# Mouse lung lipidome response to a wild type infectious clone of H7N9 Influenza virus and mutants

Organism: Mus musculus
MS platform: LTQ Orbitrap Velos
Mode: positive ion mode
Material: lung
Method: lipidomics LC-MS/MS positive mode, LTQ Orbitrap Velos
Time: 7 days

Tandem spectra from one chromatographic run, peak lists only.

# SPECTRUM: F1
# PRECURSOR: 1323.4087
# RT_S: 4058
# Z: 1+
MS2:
149.0448 = 4
163.0600 = 9
221.0855 = 6
223.0639 = 6
225.0434 = 6
237.0791 = 100
238.0795 = 15
299.0633 = 5
311.0959 = 6
1158.2941 = 10
1185.0735 = 4
1298.3428 = 9

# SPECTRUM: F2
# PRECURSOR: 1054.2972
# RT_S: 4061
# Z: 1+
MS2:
149.0449 = 97
221.0844 = 94
222.0850 = 24
225.0429 = 65
239.0948 = 45
281.0512 = 67
282.0515 = 20
285.0098 = 44
299.0619 = 85
300.0623 = 26
341.0179 = 42
342.0180 = 18
344.9762 = 18
355.0698 = 100
356.0702 = 56
359.0287 = 64
360.0294 = 32
415.0372 = 26

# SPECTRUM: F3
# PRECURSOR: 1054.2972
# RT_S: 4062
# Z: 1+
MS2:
149.0449 = 63
167.0553 = 12
207.0319 = 5
221.0843 = 71
225.0430 = 48
239.0949 = 35
266.9985 = 7
281.0513 = 58
285.0098 = 37
299.0619 = 72
341.0180 = 38
344.9766 = 15
355.0699 = 100
359.0287 = 57
400.9852 = 13
415.0371 = 32
418.9955 = 6
429.0883 = 12

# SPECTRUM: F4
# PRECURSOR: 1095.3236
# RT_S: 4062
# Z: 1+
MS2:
516.1676 = 17
575.3701 = 35
672.5642 = 15
701.5331 = 33
750.9868 = 18
838.0220 = 26
921.9146 = 17
937.0353 = 21
944.9891 = 19
949.1348 = 46
1006.9855 = 17
1017.2277 = 20
1036.1801 = 40
1037.4321 = 15
1043.7870 = 26
1076.9554 = 100
1077.7708 = 28
1078.4203 = 20

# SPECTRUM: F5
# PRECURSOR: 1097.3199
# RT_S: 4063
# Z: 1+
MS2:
356.7473 = 74
486.5879 = 38
505.1418 = 39
669.7026 = 38
692.8806 = 69
749.8682 = 35
783.9473 = 50
812.8721 = 41
924.7275 = 46
994.9874 = 36
996.0457 = 52
1021.2250 = 42
1035.2512 = 60
1037.3016 = 100
1050.8170 = 44
1052.4012 = 42
1060.7394 = 34
1079.0682 = 91

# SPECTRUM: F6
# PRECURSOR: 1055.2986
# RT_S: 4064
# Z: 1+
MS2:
149.0449 = 100
221.0843 = 96
222.0848 = 32
225.0429 = 63
239.0948 = 43
281.0512 = 62
282.0519 = 33
285.0100 = 42
299.0618 = 77
300.0626 = 37
301.0587 = 29
341.0175 = 36
355.0697 = 85
356.0706 = 57
357.0675 = 42
359.0284 = 48
360.0296 = 35
361.0253 = 30

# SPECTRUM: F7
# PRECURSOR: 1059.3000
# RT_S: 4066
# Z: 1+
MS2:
149.0450 = 100
221.0842 = 92
222.0851 = 49
223.0807 = 43
225.0436 = 64
239.0950 = 50
281.0514 = 53
283.0491 = 36
285.0094 = 36
299.0618 = 66
300.0629 = 38
301.0591 = 54
355.0701 = 62
356.0710 = 68
357.0680 = 83
358.0685 = 45
359.0301 = 40
361.0268 = 41

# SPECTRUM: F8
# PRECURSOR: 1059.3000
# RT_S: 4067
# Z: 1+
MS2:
281.0618 = 43
282.0695 = 35
283.0499 = 45
343.0129 = 23
355.0998 = 76
356.1060 = 74
357.0789 = 100
358.0945 = 54
359.0714 = 27
429.1520 = 24
430.1673 = 26
431.1325 = 52
432.1335 = 46
504.1655 = 22
505.1536 = 42
506.1431 = 44
507.1506 = 23
1042.2560 = 27

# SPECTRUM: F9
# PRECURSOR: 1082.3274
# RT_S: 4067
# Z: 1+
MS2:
239.0589 = 9
281.0949 = 10
341.0916 = 9
355.1140 = 43
356.1049 = 17
430.0679 = 12
506.3534 = 8
577.2125 = 12
603.6145 = 13
733.6298 = 7
812.6475 = 7
845.8119 = 11
874.5375 = 14
1021.1392 = 16
1024.6370 = 19
1048.0016 = 8
1065.1620 = 100
1066.0808 = 14

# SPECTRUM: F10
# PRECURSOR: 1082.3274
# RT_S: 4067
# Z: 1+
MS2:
355.1185 = 71
429.1923 = 28
503.1046 = 40
577.1401 = 28
694.8334 = 18
868.8160 = 22
1019.7526 = 20
1021.9669 = 30
1023.9622 = 27
1025.1969 = 19
1036.2998 = 26
1037.2588 = 23
1040.4728 = 21
1046.2102 = 38
1046.8668 = 19
1052.5570 = 18
1064.0363 = 100
1064.7883 = 25

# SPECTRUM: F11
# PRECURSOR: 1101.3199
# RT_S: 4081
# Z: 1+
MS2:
430.0678 = 46
570.7839 = 57
740.6290 = 37
776.5341 = 40
856.3367 = 44
863.7592 = 39
907.8807 = 36
911.6621 = 51
952.0292 = 43
970.7821 = 80
986.2817 = 36
1012.1552 = 36
1016.7511 = 34
1026.1302 = 47
1041.6382 = 37
1066.1718 = 46
1083.0807 = 100
1084.0817 = 96

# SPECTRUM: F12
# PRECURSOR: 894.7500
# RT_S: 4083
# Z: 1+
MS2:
547.5709 = 6
548.5532 = 14
549.5651 = 11
597.5668 = 40
599.5985 = 24
859.7769 = 7
877.1193 = 5
877.8092 = 100
